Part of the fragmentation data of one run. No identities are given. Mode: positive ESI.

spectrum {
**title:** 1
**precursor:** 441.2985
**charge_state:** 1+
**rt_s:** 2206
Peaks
432.665, 41
424.511, 100
423.500, 43
413.465, 7
399.373, 12
386.889, 9
385.292, 6
383.399, 19
381.440, 20
367.367, 5
357.287, 12
356.217, 47
354.228, 6
315.075, 79
312.684, 8
295.240, 6
293.355, 6
288.346, 8
287.233, 6
283.169, 10
269.237, 32
251.180, 7
229.267, 15
227.206, 6
216.023, 6
193.194, 6
128.891, 8
123.020, 8
}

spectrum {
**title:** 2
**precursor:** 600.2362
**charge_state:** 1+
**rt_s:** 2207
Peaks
591.619, 4
583.575, 100
582.836, 25
582.048, 20
569.042, 6
565.590, 5
564.679, 4
556.807, 5
542.539, 7
541.486, 7
540.433, 9
525.457, 4
515.530, 6
495.591, 5
472.488, 3
415.498, 4
412.305, 5
411.351, 6
399.835, 11
391.442, 8
326.322, 4
317.206, 3
313.320, 6
301.268, 4
271.225, 4
221.136, 4
191.107, 5
178.785, 3
}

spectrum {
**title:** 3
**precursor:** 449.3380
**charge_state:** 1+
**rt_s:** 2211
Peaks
433.296, 8
432.459, 8
431.497, 100
421.507, 7
413.472, 9
404.447, 3
403.378, 10
391.425, 7
389.477, 16
387.392, 3
376.224, 2
375.300, 6
363.921, 7
360.431, 6
349.385, 5
337.360, 5
309.348, 2
305.286, 8
299.163, 3
297.263, 2
257.940, 2
255.294, 11
246.239, 3
230.244, 2
207.192, 5
151.139, 3
140.114, 3
138.056, 6
}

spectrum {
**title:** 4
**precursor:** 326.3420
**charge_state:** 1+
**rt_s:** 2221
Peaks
309.228, 49
308.324, 100
299.917, 3
296.348, 3
290.317, 11
284.242, 8
281.225, 18
270.201, 3
269.330, 6
268.137, 7
267.170, 9
266.120, 11
251.012, 78
240.249, 7
228.112, 9
223.183, 6
207.237, 5
200.208, 5
195.211, 4
194.147, 4
189.037, 3
183.003, 6
174.998, 9
169.041, 6
151.186, 6
132.133, 8
127.083, 4
86.898, 3
}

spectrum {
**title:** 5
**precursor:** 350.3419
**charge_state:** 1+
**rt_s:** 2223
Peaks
338.817, 6
334.320, 10
333.415, 23
332.409, 100
326.944, 9
320.325, 8
318.261, 11
317.318, 8
315.147, 16
308.374, 14
292.278, 10
291.149, 7
290.285, 36
287.126, 19
268.781, 7
234.063, 12
225.069, 14
221.055, 6
196.159, 12
183.220, 17
168.139, 25
154.059, 61
149.058, 9
133.029, 15
121.999, 19
113.021, 7
109.106, 7
86.052, 59
}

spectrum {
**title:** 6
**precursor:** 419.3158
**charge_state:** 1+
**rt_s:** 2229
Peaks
401.410, 5
307.374, 4
293.199, 39
289.261, 7
279.263, 10
275.115, 100
261.126, 15
167.031, 3
148.978, 8
141.024, 9
127.064, 84
113.061, 9
99.133, 3
85.045, 27
71.071, 12
}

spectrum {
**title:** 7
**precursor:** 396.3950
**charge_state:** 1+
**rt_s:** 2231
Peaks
387.863, 7
379.362, 34
378.378, 100
361.410, 3
350.394, 18
340.312, 10
339.085, 3
336.365, 11
322.325, 4
312.049, 4
298.200, 9
266.083, 3
265.237, 3
254.253, 3
250.204, 6
239.207, 3
233.225, 3
211.073, 3
209.165, 5
183.084, 4
180.859, 8
138.999, 3
136.181, 4
130.030, 12
129.081, 3
125.117, 4
123.110, 7
118.105, 4
}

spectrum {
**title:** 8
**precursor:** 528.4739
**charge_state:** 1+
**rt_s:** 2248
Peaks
516.791, 17
511.504, 100
510.476, 88
496.663, 9
494.427, 15
492.322, 11
486.416, 12
483.561, 32
482.591, 10
472.434, 52
471.672, 11
470.018, 31
468.234, 41
465.718, 13
457.265, 15
454.459, 10
444.296, 21
443.390, 64
441.467, 10
358.297, 18
342.199, 10
311.339, 9
251.179, 9
219.249, 9
190.896, 11
183.154, 11
139.001, 10
123.100, 10
}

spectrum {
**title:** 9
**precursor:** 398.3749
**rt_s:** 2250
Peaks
380.388, 74
352.359, 25
340.883, 26
217.756, 20
188.928, 18
149.124, 19
133.978, 18
128.953, 40
128.071, 100
}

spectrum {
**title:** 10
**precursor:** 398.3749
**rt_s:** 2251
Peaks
389.985, 8
383.180, 7
381.446, 100
370.184, 7
368.688, 19
363.288, 9
355.345, 6
341.410, 8
339.296, 9
338.405, 62
334.375, 7
314.073, 6
312.287, 4
306.331, 5
300.006, 4
299.242, 61
296.324, 10
282.339, 3
262.244, 5
255.178, 6
252.263, 4
205.242, 4
199.122, 20
183.105, 6
127.996, 40
127.098, 4
125.096, 4
103.968, 4
}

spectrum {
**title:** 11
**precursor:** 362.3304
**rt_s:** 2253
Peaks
345.395, 60
333.211, 10
327.354, 20
321.286, 16
316.351, 12
305.219, 10
300.215, 11
285.212, 39
274.204, 4
264.279, 19
247.298, 16
243.911, 46
230.208, 10
229.278, 15
228.239, 18
220.275, 8
177.185, 8
176.184, 100
149.127, 14
138.180, 5
136.122, 4
135.133, 27
132.169, 15
125.028, 5
111.100, 7
}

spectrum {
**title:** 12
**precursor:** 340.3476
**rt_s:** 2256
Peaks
323.343, 100
322.337, 20
305.326, 47
303.348, 5
284.328, 4
256.228, 4
242.277, 5
213.234, 2
157.190, 3
150.103, 3
149.075, 2
}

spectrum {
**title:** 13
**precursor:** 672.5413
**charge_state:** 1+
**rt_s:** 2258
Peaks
657.712, 2
655.666, 10
654.685, 3
617.532, 2
612.681, 20
586.575, 2
560.594, 100
518.609, 3
512.266, 3
501.523, 7
500.551, 3
459.448, 3
363.374, 5
}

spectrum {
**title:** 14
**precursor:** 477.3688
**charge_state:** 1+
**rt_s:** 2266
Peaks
468.943, 6
460.422, 29
459.528, 100
445.488, 10
441.653, 15
435.314, 11
432.481, 10
431.445, 3
422.499, 3
421.396, 13
419.342, 7
417.443, 10
405.697, 3
393.234, 4
392.311, 7
391.093, 3
379.250, 4
378.436, 5
375.312, 5
267.232, 3
211.229, 4
209.262, 7
203.941, 12
193.201, 6
191.171, 3
189.203, 3
183.168, 3
102.042, 23
}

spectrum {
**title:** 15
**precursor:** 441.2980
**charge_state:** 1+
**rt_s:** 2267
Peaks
433.008, 12
424.438, 72
423.246, 100
396.807, 12
394.054, 7
385.326, 37
383.331, 17
382.205, 12
381.422, 39
375.434, 7
369.396, 9
357.121, 15
345.375, 9
329.270, 11
319.389, 6
315.252, 59
311.231, 6
310.323, 6
301.199, 7
283.185, 32
269.284, 23
267.096, 6
265.094, 9
249.228, 15
233.281, 8
213.172, 12
110.978, 6
99.119, 8
}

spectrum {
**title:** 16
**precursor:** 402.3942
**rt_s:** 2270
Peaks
373.105, 13
367.266, 17
348.158, 16
327.165, 18
283.264, 100
249.845, 14
128.954, 15
128.105, 18
115.075, 52
}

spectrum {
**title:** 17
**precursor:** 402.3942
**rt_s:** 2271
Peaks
385.342, 65
384.334, 63
367.391, 6
357.434, 11
346.098, 6
344.754, 11
342.254, 8
317.120, 14
316.292, 6
301.880, 6
284.339, 6
283.334, 53
174.173, 6
169.169, 7
165.175, 6
151.076, 9
141.178, 9
133.105, 6
125.119, 13
123.155, 7
115.046, 100
113.112, 30
109.074, 7
99.137, 19
97.118, 23
95.062, 6
85.094, 11
71.076, 10
}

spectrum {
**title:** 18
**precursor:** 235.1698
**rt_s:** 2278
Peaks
220.247, 3
218.118, 8
217.208, 24
206.035, 4
193.062, 5
189.145, 3
180.202, 3
179.103, 11
177.127, 6
165.095, 5
161.152, 8
151.084, 5
137.001, 3
135.058, 3
133.168, 6
132.127, 5
130.983, 2
118.009, 100
104.024, 4
81.103, 3
}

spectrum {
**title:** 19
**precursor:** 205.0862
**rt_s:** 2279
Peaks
205.088, 100
187.924, 92
164.920, 58
162.929, 66
161.069, 20
113.967, 20
}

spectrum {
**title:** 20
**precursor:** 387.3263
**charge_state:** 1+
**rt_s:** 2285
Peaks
370.192, 4
369.407, 51
346.307, 2
331.264, 3
329.344, 2
313.262, 5
275.310, 2
255.136, 3
247.245, 3
243.273, 2
229.162, 2
219.127, 9
202.060, 3
201.112, 100
177.203, 3
173.066, 12
149.168, 2
}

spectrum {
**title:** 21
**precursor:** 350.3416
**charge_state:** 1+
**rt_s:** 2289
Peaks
334.285, 7
333.372, 38
332.404, 100
318.356, 10
316.890, 9
306.938, 15
292.274, 25
290.345, 9
272.260, 8
265.083, 11
252.242, 15
251.317, 10
250.194, 7
236.156, 14
214.063, 6
200.188, 15
195.077, 10
182.210, 17
180.083, 10
177.155, 26
160.151, 14
147.096, 8
123.068, 9
121.086, 6
100.070, 9
95.101, 9
83.118, 5
81.101, 9
}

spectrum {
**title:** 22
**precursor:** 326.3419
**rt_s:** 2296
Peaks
318.263, 4
309.333, 22
308.336, 70
303.123, 4
294.298, 12
291.201, 7
284.867, 10
282.268, 11
279.740, 5
268.224, 8
267.034, 28
266.089, 21
255.164, 8
251.029, 100
238.274, 12
222.167, 4
212.250, 6
209.126, 6
206.899, 6
182.147, 7
179.165, 7
174.990, 9
166.047, 8
165.116, 5
139.143, 10
135.909, 7
132.112, 8
123.059, 6
}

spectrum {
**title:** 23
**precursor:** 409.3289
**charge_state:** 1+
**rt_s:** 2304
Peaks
392.481, 8
391.445, 100
374.393, 6
367.339, 4
365.389, 4
364.309, 8
363.405, 6
353.282, 6
352.313, 3
349.363, 10
335.386, 2
331.211, 2
311.329, 3
297.148, 4
281.275, 3
251.295, 2
207.226, 5
205.264, 4
179.219, 5
165.208, 2
157.028, 3
151.093, 18
138.108, 2
137.067, 5
125.003, 7
123.085, 7
111.064, 4
109.119, 3
}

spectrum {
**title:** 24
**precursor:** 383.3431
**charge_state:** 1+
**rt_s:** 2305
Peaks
366.202, 20
365.277, 100
356.999, 5
355.314, 10
341.995, 7
341.299, 8
337.330, 5
327.207, 11
325.361, 16
323.348, 26
317.339, 8
299.321, 12
285.279, 11
275.144, 8
267.165, 5
263.282, 6
257.189, 7
241.006, 8
235.152, 7
231.171, 7
215.166, 7
207.200, 18
179.140, 13
155.086, 8
137.049, 12
125.168, 6
123.038, 7
98.980, 11
}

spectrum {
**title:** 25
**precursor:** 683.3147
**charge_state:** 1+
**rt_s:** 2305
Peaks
382.379, 3
282.279, 10
265.272, 26
264.269, 100
252.268, 12
243.012, 3
213.042, 2
212.755, 2
173.088, 2
168.795, 2
116.097, 2
109.101, 4
97.058, 2
}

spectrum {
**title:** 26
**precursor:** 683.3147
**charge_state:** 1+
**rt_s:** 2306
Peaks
666.953, 3
666.262, 100
664.535, 8
641.670, 4
625.583, 4
623.106, 3
585.604, 3
521.623, 8
520.552, 26
505.598, 3
503.686, 33
502.580, 55
494.559, 8
493.664, 4
443.917, 2
414.428, 3
383.318, 4
322.300, 2
274.342, 3
265.194, 25
264.219, 71
210.084, 2
}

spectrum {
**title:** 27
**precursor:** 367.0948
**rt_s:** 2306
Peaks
349.345, 42
340.387, 57
305.950, 57
215.961, 49
205.090, 39
137.134, 40
135.116, 56
128.954, 54
125.132, 54
123.116, 62
109.101, 100
98.081, 35
97.101, 80
95.086, 85
}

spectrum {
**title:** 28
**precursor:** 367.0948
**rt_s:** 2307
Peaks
350.411, 10
349.420, 100
347.963, 4
340.199, 23
323.148, 6
321.380, 6
311.343, 4
308.988, 59
307.289, 11
304.378, 3
297.245, 3
283.303, 10
280.280, 3
269.303, 3
251.204, 5
241.192, 8
235.156, 3
225.225, 5
223.236, 2
211.218, 5
199.206, 4
195.189, 11
191.237, 3
188.137, 4
147.196, 2
137.155, 7
123.147, 2
111.115, 7
}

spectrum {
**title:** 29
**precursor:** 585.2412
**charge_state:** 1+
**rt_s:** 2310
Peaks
568.332, 100
567.644, 29
566.786, 6
340.050, 20
211.155, 27
137.087, 2
}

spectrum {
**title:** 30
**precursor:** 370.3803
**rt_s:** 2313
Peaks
352.358, 100
106.086, 2
}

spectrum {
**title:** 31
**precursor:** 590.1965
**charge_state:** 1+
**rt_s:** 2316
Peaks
582.592, 9
573.605, 100
572.589, 54
571.813, 44
548.611, 5
546.349, 5
532.618, 8
531.476, 7
530.497, 22
529.782, 16
527.386, 5
513.543, 5
508.805, 5
505.319, 11
502.657, 17
462.773, 8
449.535, 5
427.422, 7
409.750, 5
375.442, 10
345.935, 5
338.407, 4
326.339, 4
291.348, 6
283.347, 5
280.251, 5
279.242, 10
219.234, 5
}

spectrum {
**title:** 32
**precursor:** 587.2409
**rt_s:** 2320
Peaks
570.066, 100
568.372, 6
341.953, 14
340.981, 3
340.028, 3
213.227, 5
212.186, 5
211.175, 19
}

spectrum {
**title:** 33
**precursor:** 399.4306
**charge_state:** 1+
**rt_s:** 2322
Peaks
381.387, 19
367.302, 2
339.346, 4
300.312, 5
299.189, 100
273.223, 13
255.217, 52
235.082, 3
231.255, 4
199.098, 12
128.959, 17
110.955, 4
}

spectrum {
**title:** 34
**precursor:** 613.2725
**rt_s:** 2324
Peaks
604.717, 7
596.561, 33
595.683, 100
593.872, 8
577.587, 13
569.404, 10
568.673, 8
561.595, 9
557.501, 9
556.622, 9
555.591, 30
553.658, 22
551.617, 11
529.135, 9
528.238, 8
520.579, 13
495.674, 10
493.699, 9
481.521, 12
389.359, 13
358.219, 26
357.277, 54
356.123, 19
355.312, 8
311.360, 12
284.269, 9
283.196, 16
279.130, 8
}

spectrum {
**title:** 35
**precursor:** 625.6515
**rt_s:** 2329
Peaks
610.063, 5
314.333, 58
313.329, 100
312.326, 58
238.298, 3
183.810, 3
}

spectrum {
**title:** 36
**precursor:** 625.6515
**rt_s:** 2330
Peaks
607.583, 3
314.340, 58
313.323, 100
312.323, 58
}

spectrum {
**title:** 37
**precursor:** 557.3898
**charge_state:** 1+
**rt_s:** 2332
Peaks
555.871, 7
549.082, 59
547.781, 7
540.554, 100
539.523, 98
538.608, 71
530.597, 12
527.562, 7
521.453, 14
515.949, 11
511.614, 6
508.525, 15
501.558, 36
499.547, 8
497.384, 26
496.529, 10
494.313, 18
473.444, 16
472.193, 21
470.322, 7
457.526, 8
456.443, 11
437.512, 7
385.279, 7
383.468, 17
372.239, 7
342.013, 8
136.993, 8
}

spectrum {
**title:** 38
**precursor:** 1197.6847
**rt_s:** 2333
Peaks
1179.858, 100
884.764, 46
336.097, 11
}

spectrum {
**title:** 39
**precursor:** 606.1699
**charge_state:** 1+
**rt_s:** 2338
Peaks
598.247, 4
589.613, 6
588.579, 100
587.716, 15
561.549, 5
559.498, 3
550.633, 3
548.451, 3
546.578, 5
545.655, 3
545.036, 5
539.388, 3
529.533, 3
521.672, 4
520.932, 6
518.733, 3
511.541, 3
503.313, 3
495.577, 3
494.707, 4
481.323, 4
453.800, 6
435.453, 3
309.004, 3
265.239, 7
263.150, 3
183.998, 12
137.030, 3
}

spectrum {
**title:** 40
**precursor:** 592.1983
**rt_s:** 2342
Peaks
578.347, 10
575.672, 21
574.612, 100
573.721, 81
557.806, 13
556.662, 22
547.594, 29
544.867, 13
536.573, 47
534.580, 13
532.642, 25
531.693, 29
520.572, 27
517.546, 15
516.402, 19
508.164, 12
507.453, 15
506.747, 19
489.545, 9
487.674, 13
462.803, 19
400.281, 12
386.273, 12
374.334, 10
327.226, 12
324.311, 12
279.284, 14
258.279, 10
}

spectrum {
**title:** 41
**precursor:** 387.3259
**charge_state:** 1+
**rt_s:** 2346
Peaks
370.415, 45
369.405, 18
331.233, 19
247.283, 3
219.223, 10
217.256, 3
202.212, 4
201.131, 100
191.173, 3
189.205, 3
173.083, 10
}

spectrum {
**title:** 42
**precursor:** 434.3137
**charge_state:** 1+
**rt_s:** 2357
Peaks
425.828, 8
417.444, 54
416.442, 100
406.266, 13
394.051, 9
393.115, 8
392.379, 9
391.287, 7
390.368, 10
383.314, 8
377.273, 10
376.316, 27
375.111, 9
374.268, 9
349.010, 11
324.797, 11
322.857, 29
321.051, 17
308.273, 29
307.008, 27
294.127, 43
290.244, 14
289.069, 24
276.245, 11
222.117, 7
211.008, 7
148.922, 8
141.132, 8
}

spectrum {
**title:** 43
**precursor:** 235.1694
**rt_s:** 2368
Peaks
218.143, 3
217.227, 30
207.106, 4
193.114, 3
179.168, 16
177.111, 5
161.113, 4
135.056, 4
123.165, 4
118.062, 100
111.059, 2
80.907, 3
}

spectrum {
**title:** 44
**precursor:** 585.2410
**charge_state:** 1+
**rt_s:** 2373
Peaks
576.629, 7
568.392, 100
567.707, 94
566.890, 23
565.556, 6
549.259, 4
542.790, 6
541.198, 4
538.978, 5
527.397, 5
525.515, 6
511.495, 7
501.434, 9
500.335, 4
485.475, 5
468.419, 5
440.362, 4
397.245, 4
371.445, 8
363.257, 4
340.166, 34
339.325, 4
311.209, 4
302.928, 4
299.293, 5
279.103, 4
211.224, 23
197.176, 5
}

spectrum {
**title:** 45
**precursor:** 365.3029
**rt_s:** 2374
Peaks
356.333, 3
347.369, 100
319.263, 10
307.269, 5
305.337, 8
291.313, 6
269.178, 3
262.111, 4
255.250, 8
249.275, 2
242.113, 4
235.247, 3
225.284, 7
211.239, 4
207.266, 7
202.996, 5
179.225, 4
165.161, 5
156.154, 3
155.128, 3
129.046, 3
125.051, 11
123.023, 5
111.148, 6
109.060, 4
}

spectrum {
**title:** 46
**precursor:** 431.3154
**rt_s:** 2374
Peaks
375.208, 100
373.955, 5
361.025, 3
359.038, 2
343.017, 5
319.146, 14
314.076, 2
312.298, 6
311.294, 9
229.272, 2
210.951, 6
208.954, 16
189.227, 2
179.070, 3
149.024, 21
132.138, 3
128.953, 4
125.132, 7
104.871, 2
98.984, 47
}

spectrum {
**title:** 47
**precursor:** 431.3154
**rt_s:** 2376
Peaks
414.378, 6
413.395, 16
376.234, 3
375.224, 100
343.114, 3
342.071, 2
320.928, 16
320.156, 3
318.998, 12
312.349, 4
307.234, 15
293.234, 3
291.198, 7
289.120, 17
275.005, 4
273.120, 9
261.267, 3
209.021, 3
149.069, 3
141.106, 15
139.043, 2
127.002, 2
125.047, 27
85.096, 6
}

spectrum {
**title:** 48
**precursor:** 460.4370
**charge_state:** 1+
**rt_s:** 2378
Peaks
451.892, 11
443.531, 30
442.535, 23
440.056, 6
436.193, 3
425.490, 3
424.509, 3
417.300, 3
415.252, 2
405.309, 4
404.416, 9
401.132, 7
400.186, 26
397.265, 3
389.422, 5
385.366, 3
375.198, 3
372.246, 5
331.138, 2
291.313, 3
264.273, 3
194.975, 7
133.042, 3
131.004, 100
127.044, 3
125.039, 4
113.070, 31
111.073, 5
}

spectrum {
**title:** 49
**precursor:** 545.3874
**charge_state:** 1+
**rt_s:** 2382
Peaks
537.710, 7
528.430, 16
527.523, 100
520.903, 5
517.783, 6
516.898, 5
510.539, 13
509.509, 10
500.365, 41
499.424, 15
498.532, 7
488.427, 10
487.433, 22
485.096, 13
483.343, 6
482.342, 12
471.412, 7
463.394, 5
461.280, 10
460.329, 5
457.930, 7
447.360, 6
425.390, 11
354.803, 5
306.139, 12
251.153, 5
208.199, 7
154.077, 8
}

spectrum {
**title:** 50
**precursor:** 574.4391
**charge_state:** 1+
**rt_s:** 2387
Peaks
557.578, 100
556.637, 84
555.477, 26
544.531, 18
539.553, 20
537.746, 40
530.821, 37
529.754, 27
528.886, 13
527.213, 17
518.346, 15
516.596, 24
515.464, 31
514.412, 20
511.619, 22
505.847, 17
501.510, 13
490.260, 27
487.365, 87
480.446, 15
465.449, 13
461.652, 98
454.483, 21
412.446, 25
366.417, 12
339.693, 12
314.323, 24
291.041, 21
}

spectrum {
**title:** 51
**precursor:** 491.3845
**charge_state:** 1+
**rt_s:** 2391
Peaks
482.934, 15
474.501, 10
473.559, 100
470.227, 5
461.480, 4
457.427, 5
447.280, 7
434.399, 18
433.506, 18
431.374, 20
418.973, 6
417.478, 6
406.203, 5
403.348, 5
397.197, 3
391.683, 8
390.479, 4
389.243, 3
379.342, 3
375.410, 6
363.436, 3
349.704, 4
337.256, 7
270.294, 9
221.133, 3
194.163, 3
156.920, 3
151.054, 4
}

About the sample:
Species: Homo sapiens
MS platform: LTQ Orbitrap Velos
Study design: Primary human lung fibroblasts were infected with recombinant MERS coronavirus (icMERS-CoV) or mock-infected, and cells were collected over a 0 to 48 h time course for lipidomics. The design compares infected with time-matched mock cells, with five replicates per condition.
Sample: time: 0 h; treatment: mock infection (no virus); material: primary lung fibroblasts; method: lipidomics LC-MS/MS, positive mode, HSS T3, LTQ Orbitrap Velos
Project: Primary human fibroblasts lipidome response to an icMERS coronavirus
